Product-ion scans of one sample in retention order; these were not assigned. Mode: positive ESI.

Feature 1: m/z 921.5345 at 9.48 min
Major at m/z 625.221.
Moderate at m/z 305.970	626.223	627.220	628.222	643.232	644.235	645.230	903.522.
Minor at m/z 565.202	579.260	580.265	593.195	640.293	642.223	646.236	886.557	904.528	905.520	918.548	919.535	921.532.

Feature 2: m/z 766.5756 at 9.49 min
Major at m/z 184.055.
Moderate at m/z 146.960	321.306	707.505	708.502	709.513	766.573.
Minor at m/z 86.069	163.988	185.060	284.804	322.306	361.267	362.271	406.299	561.527	583.511	584.513	625.517	667.599	710.515	764.609.

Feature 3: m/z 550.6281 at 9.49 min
Major at m/z 550.627.
Minor at m/z 147.092	181.086	183.100	184.870	247.153	267.103	284.807	293.160	296.323	297.322	298.337	300.318	309.113	317.211	339.181	547.356.

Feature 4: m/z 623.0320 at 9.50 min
Major at m/z 540.004	623.032.
Moderate at m/z 331.943	393.965	413.971	415.967	455.984	475.990	477.986	558.015.
Minor at m/z 351.951	353.949	373.957	457.976	541.006.

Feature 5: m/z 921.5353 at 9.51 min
Major at m/z 625.222.
Moderate at m/z 305.971	626.223	627.220	628.221	643.233	644.235	645.232	903.523.
Minor at m/z 579.262	583.211	593.196	639.280	642.226	646.234	904.524	905.524	917.581	918.534	918.579	919.544	921.533.

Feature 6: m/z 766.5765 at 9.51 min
Major at m/z 184.055.
Moderate at m/z 146.961	321.307	707.500	708.505	766.576.
Minor at m/z 128.119	158.943	185.058	251.152	284.805	322.308	361.260	383.358	406.305	561.527	562.522	583.508	584.501	639.540	709.512	764.624.

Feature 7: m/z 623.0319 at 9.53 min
Major at m/z 540.005	623.031.
Moderate at m/z 393.964	413.972	415.967	455.984	475.989	477.986	558.015.
Minor at m/z 269.924	287.939	289.932	290.917	331.945	351.951	353.948	395.962	457.979	541.008.

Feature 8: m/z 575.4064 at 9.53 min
Major at m/z 575.406.
Minor at m/z 90.949	267.261	317.207	337.168	338.173	346.778	355.176	361.154	535.452	572.001	572.444	573.142	573.390	573.507.

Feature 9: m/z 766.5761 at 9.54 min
Major at m/z 184.055.
Moderate at m/z 146.960	321.306	561.524	707.500	708.507	709.513	766.575.
Minor at m/z 119.062	147.093	185.057	215.163	284.801	322.310	361.268	383.356	562.523	583.507	584.511	625.514	710.523	764.648.

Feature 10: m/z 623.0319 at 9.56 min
Major at m/z 540.004	623.031.
Moderate at m/z 393.964	413.971	415.967	455.984	475.990	477.986	558.015.
Minor at m/z 287.936	289.931	291.927	331.944	351.952	353.948	373.955	395.960	457.979	478.986	541.008.

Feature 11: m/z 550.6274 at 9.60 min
Major at m/z 550.626.
Minor at m/z 125.072	175.095	184.874	185.872	189.144	201.114	209.102	221.100	237.101	251.175	296.327	297.327	298.342	300.318	317.200	333.201	339.180	346.779	534.598	548.415	548.586.

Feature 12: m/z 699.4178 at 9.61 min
Major at m/z 699.417.
Moderate at m/z 495.261.
Minor at m/z 97.069	147.096	149.075	161.110	184.869	205.142	226.932	333.159	357.194	369.341	439.194	440.192	446.716	496.266	497.265	513.276	599.483	696.615	697.458	697.623.

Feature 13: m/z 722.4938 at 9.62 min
Major at m/z 184.055	205.142	473.277.
Moderate at m/z 149.075	177.109	185.056	206.145	361.145	417.215	418.224	474.281	621.373	677.435	719.485	720.611.
Minor at m/z 147.093	216.907	284.800	369.338	579.553	622.369	719.587.

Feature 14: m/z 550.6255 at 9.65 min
Major at m/z 550.627.
Minor at m/z 80.919	209.055	243.041	277.164	296.320	297.326	298.332	381.178	503.331	534.602.

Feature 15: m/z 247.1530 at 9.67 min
Major at m/z 124.063.
Moderate at m/z 125.065	148.067.
Minor at m/z 107.034	108.035	135.944	149.061	165.095	212.864	230.873.

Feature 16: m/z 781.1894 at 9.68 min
Major at m/z 781.190.
Moderate at m/z 184.055.
Minor at m/z 146.959	168.050	223.047	284.998	285.999	286.996	299.052	355.062	356.062	357.056	359.018	360.022	361.017	369.338	371.090	431.076	723.528	777.578	779.516	779.635.

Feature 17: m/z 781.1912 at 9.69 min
Major at m/z 781.191.
Moderate at m/z 184.056.
Minor at m/z 168.060	223.050	224.046	225.041	284.995	299.055	300.051	301.049	355.060	356.063	357.057	359.017	359.052	639.534	723.528	777.537	777.662	778.650	779.520	779.641.

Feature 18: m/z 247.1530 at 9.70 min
Major at m/z 124.063.
Moderate at m/z 83.032	148.064.
Minor at m/z 107.035	125.065	149.064	165.093	189.094.

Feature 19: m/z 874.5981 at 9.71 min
Major at m/z 207.981.
Moderate at m/z 667.603	668.608	686.610	787.559	818.608	874.597.
Minor at m/z 109.996	120.942	429.270	430.268	669.612	685.619	687.612	689.582	690.593	759.527	760.527	788.567	813.569	872.586	872.654.

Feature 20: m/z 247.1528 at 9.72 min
Major at m/z 124.063.
Moderate at m/z 148.066	165.092.
Minor at m/z 83.032	107.037	122.050	125.067	135.947.

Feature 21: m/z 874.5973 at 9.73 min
Major at m/z 207.982.
Moderate at m/z 667.600	668.606	689.588	787.567	818.611	874.598.
Minor at m/z 86.068	99.091	120.942	208.985	447.280	669.614	686.624	690.586	759.550	785.545	788.568	813.580	819.627	871.561	872.585.

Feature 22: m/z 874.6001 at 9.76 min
Major at m/z 207.981	874.598.
Moderate at m/z 120.942	667.604	668.609	759.533	787.569.
Minor at m/z 85.074	208.985	669.607	685.614	686.627	687.617	689.588	690.588	788.557	813.576	818.605	871.564	871.678	872.585	872.662.

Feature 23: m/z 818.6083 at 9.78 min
Major at m/z 759.532	760.534	818.608.
Moderate at m/z 146.960	184.055	613.554	635.539	636.543	761.543.
Minor at m/z 85.074	86.068	127.125	156.161	284.804	614.557	615.559	757.502	797.634	814.643	815.651	816.598	816.667.

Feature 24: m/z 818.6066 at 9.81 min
Major at m/z 759.531	760.536	818.608.
Moderate at m/z 146.961	184.055	613.556	635.536	636.548	761.538.
Minor at m/z 86.067	119.060	123.020	224.187	614.563	637.536	757.519	758.524	762.545	815.617	815.679	816.582	816.662.

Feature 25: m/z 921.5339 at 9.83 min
Major at m/z 625.222.
Moderate at m/z 626.225	627.221	628.221	643.233	644.234	645.232	903.522	921.531.
Minor at m/z 305.970	565.202	583.207	584.212	593.193	594.199	629.226	642.226	646.232	904.525	905.527	906.524	918.538.

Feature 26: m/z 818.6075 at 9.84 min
Major at m/z 759.533	760.537	818.608.
Moderate at m/z 146.960	184.056	613.555	635.538	636.539	761.542.
Minor at m/z 83.056	85.072	86.067	128.118	141.143	614.562	637.540	757.521	758.526	759.438	815.643	816.590	816.648.

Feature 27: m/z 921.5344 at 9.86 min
Major at m/z 625.222.
Moderate at m/z 626.225	627.221	628.223	643.232	644.234	645.231	903.525	921.535.
Minor at m/z 305.970	565.199	583.208	584.209	593.193	594.202	595.193	642.228	646.231	904.528	905.520	906.523	919.548.

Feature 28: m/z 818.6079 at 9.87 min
Major at m/z 759.532	818.609.
Moderate at m/z 146.959	184.055	613.555	635.540	636.543	760.538.
Minor at m/z 85.072	86.068	127.123	210.171	224.186	614.551	637.538	690.579	761.539	762.554	815.641	815.690	816.594	816.651.

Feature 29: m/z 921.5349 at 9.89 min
Major at m/z 625.221.
Moderate at m/z 626.225	627.221	628.223	643.232	644.234	645.231	903.522	921.536.
Minor at m/z 305.970	565.200	567.193	583.210	593.197	594.194	629.228	642.226	646.233	904.527	905.527	906.517	918.544.

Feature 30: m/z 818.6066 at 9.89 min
Major at m/z 759.534	760.535	818.605.
Moderate at m/z 146.960	184.056	613.557	635.537	636.544	761.546.
Minor at m/z 85.073	127.124	207.084	285.802	377.316	614.562	615.560	633.522	637.542	762.542	815.649	816.595	816.656.

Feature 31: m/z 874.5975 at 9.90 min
Major at m/z 207.982.
Moderate at m/z 667.605	668.605	689.585	787.565	818.608	874.593.
Minor at m/z 120.941	133.078	146.960	208.986	216.904	226.939	429.267	686.621	690.593	759.527	788.559	813.588	819.610	872.576	872.649.

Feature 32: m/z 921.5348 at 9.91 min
Major at m/z 625.221.
Moderate at m/z 626.224	627.220	628.225	643.232	644.235	645.230	903.521	921.533.
Minor at m/z 305.969	565.198	583.212	584.207	585.208	593.196	594.197	595.195	629.230	642.223	646.233	904.530	905.523.

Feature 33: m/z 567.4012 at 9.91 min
Major at m/z 282.269	310.299	317.201	339.185	564.609.
Moderate at m/z 95.059	127.049	149.075	161.076	189.108	281.283	299.188	299.292	318.203	327.329	340.185	565.617	567.402.
Minor at m/z 159.063	283.274	309.318	311.306.

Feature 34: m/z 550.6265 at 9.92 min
Major at m/z 550.627.
Minor at m/z 139.059	147.094	165.066	181.066	183.056	184.872	198.084	223.089	296.321	297.330	298.334	299.342	355.060	534.593	547.375.

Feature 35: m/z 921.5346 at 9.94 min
Major at m/z 625.221.
Moderate at m/z 626.226	627.219	643.232	644.233	645.230	903.523	921.534.
Minor at m/z 305.972	565.196	583.208	584.211	593.198	594.198	595.192	628.222	629.221	642.226	646.232	904.523	905.526	906.528.

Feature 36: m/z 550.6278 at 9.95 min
Major at m/z 550.628.
Moderate at m/z 296.322.
Minor at m/z 90.947	109.038	184.873	208.052	297.326	298.344	300.320	311.141	319.111	534.613	547.411	548.384.

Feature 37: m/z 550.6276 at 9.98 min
Major at m/z 550.627.
Moderate at m/z 296.320.
Minor at m/z 145.080	158.943	184.875	204.042	296.284	297.325	298.333	299.342	315.180	367.200	377.233.

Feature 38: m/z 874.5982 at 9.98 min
Major at m/z 207.982.
Moderate at m/z 667.606	668.607	787.571	874.597.
Minor at m/z 141.141	224.185	429.280	685.616	686.627	689.583	690.588	707.593	759.541	760.545	788.575	813.572	818.608	819.606	871.659	872.638	872.713.

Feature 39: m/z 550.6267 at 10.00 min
Major at m/z 550.627.
Minor at m/z 82.919	158.943	179.047	296.323	298.301	298.338	300.315	377.220	379.165	383.204	489.286	534.594	547.425	548.394.

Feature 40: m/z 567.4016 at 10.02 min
Major at m/z 175.093	282.269	310.299	317.201	339.182	564.610	567.400.
Moderate at m/z 127.052	135.058	161.075	161.113	189.111	211.131	241.143	281.181	284.801	299.190	309.315	311.306	318.205	340.185	565.610.

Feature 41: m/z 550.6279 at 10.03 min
Major at m/z 550.627.
Minor at m/z 223.053	259.155	268.251	279.142	296.322	297.320	298.338	319.179	385.227	465.207	534.582	548.239.

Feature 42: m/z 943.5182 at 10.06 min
Major at m/z 665.215	943.517.
Moderate at m/z 571.185	615.174	629.242	647.208	666.222	667.214.
Minor at m/z 267.109	572.195	585.246	586.237	589.203	608.264	616.182	630.245	633.191	648.212	649.199	668.235	941.591	941.802.

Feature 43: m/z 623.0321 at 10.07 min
Major at m/z 540.005	623.031.
Moderate at m/z 331.944	393.964	413.971	415.967	455.984	475.991	477.985	541.008	558.016.
Minor at m/z 269.926	289.931	290.916	351.952	353.947	457.978	478.988.

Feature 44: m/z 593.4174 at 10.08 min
Major at m/z 317.203	593.415.
Moderate at m/z 123.058	127.051	149.074	157.081	161.074	171.097	173.113	175.094	189.109	299.187	310.300	318.204	339.183	578.582	591.403.
Minor at m/z 176.099	239.132	241.146	281.176	591.315.

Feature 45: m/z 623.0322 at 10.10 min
Major at m/z 540.004	623.032.
Moderate at m/z 393.965	413.971	415.968	455.981	475.990	477.986	541.006	558.016.
Minor at m/z 125.968	287.937	289.933	291.927	331.944	351.952	352.937	353.947	373.959	395.960	457.978	559.020.

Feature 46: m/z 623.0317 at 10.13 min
Major at m/z 540.004	623.031.
Moderate at m/z 393.965	413.970	415.970	455.984	475.990	477.986	558.016.
Minor at m/z 269.925	289.932	331.945	351.951	353.949	395.960	457.978	478.985	541.007	559.019.

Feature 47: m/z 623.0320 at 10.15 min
Major at m/z 540.005	623.031.
Moderate at m/z 393.965	413.972	415.968	455.984	475.991	477.987	558.014.
Minor at m/z 269.926	329.950	331.946	333.940	351.954	395.955	457.982	478.982	541.010	559.019.

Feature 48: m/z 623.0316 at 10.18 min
Major at m/z 540.004	623.031.
Moderate at m/z 393.964	413.972	455.985	475.990	477.986	541.008	558.016.
Minor at m/z 269.924	289.931	331.946	351.950	353.947	415.968	457.979.

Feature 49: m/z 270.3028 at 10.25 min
Major at m/z 270.303.
Moderate at m/z 186.204	226.236.
Minor at m/z 109.078	121.044	158.171	159.097	187.206	190.089	254.242	268.256.

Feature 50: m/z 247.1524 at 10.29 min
Major at m/z 124.063.
Moderate at m/z 83.032	135.949	148.066.
Minor at m/z 100.001	107.033	125.066	145.955	165.091	189.097	230.874.

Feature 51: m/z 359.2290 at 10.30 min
Major at m/z 359.231.
Moderate at m/z 357.194.
Minor at m/z 80.918	93.042	121.077	158.084.

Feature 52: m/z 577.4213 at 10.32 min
Major at m/z 577.422.
Minor at m/z 149.077	153.075	161.078	163.092	201.110	247.152	251.086	265.098	271.097	282.268	299.187	317.204	323.139	324.352	339.183	475.359	574.427	574.491	575.323	575.407.

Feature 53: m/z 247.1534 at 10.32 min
Major at m/z 124.063.
Moderate at m/z 148.064	165.095.
Minor at m/z 107.034	117.953	125.064	135.948	206.122	232.868.

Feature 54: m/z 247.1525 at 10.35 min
Major at m/z 124.062.
Moderate at m/z 135.945	148.065	165.095.
Minor at m/z 107.032	125.061	145.946.

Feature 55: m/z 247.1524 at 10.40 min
Major at m/z 124.063.
Moderate at m/z 135.947	148.066	149.066	165.094.
Minor at m/z 107.036	125.063	133.951	189.098.

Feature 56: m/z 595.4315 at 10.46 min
Major at m/z 317.201	339.184	595.433.
Moderate at m/z 127.052	161.077	175.094	189.110	281.178	299.188	318.203	340.190.
Minor at m/z 123.055	135.058	147.094	159.061	171.098	177.110	203.126	239.126	241.142	592.673	593.679.

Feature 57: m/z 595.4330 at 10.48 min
Major at m/z 317.201	339.184	595.432.
Moderate at m/z 127.052	161.077	175.093	189.110	299.189	318.204	340.190.
Minor at m/z 109.040	123.057	135.061	135.095	147.096	149.074	159.061	241.147	281.180	282.180	310.303	319.204.

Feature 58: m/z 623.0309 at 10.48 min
Major at m/z 540.003	623.031.
Moderate at m/z 317.201	339.185	393.966	413.969	415.964	455.983	475.993	477.985	541.007	558.013	621.448.
Minor at m/z 175.092	289.934	299.192	318.207	331.942	340.189	351.955	457.978	606.619.

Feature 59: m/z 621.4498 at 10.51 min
Major at m/z 317.201	339.184	540.004	621.449.
Moderate at m/z 127.052	175.093	189.110	299.190	318.207	340.187	393.962	413.970	415.968	455.982	475.987	477.985	541.006	558.018.
Minor at m/z 161.075	241.144	281.178	351.950.

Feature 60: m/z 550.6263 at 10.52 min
Major at m/z 550.628.
Minor at m/z 90.947	205.069	253.046	281.035	281.126	296.318	297.328	298.334	299.340	534.601	548.439	548.520	548.616.

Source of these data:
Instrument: maXis
Preparation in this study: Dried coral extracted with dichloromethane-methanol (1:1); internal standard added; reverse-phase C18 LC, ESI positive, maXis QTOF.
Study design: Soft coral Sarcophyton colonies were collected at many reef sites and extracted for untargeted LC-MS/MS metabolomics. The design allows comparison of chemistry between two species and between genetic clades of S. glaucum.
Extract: dichloromethane-methanol (1:1)
Run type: standard
Method: C18 reverse phase, ESI positive, maXis
Project: Sarcophyton coral samples from Palau
MassIVE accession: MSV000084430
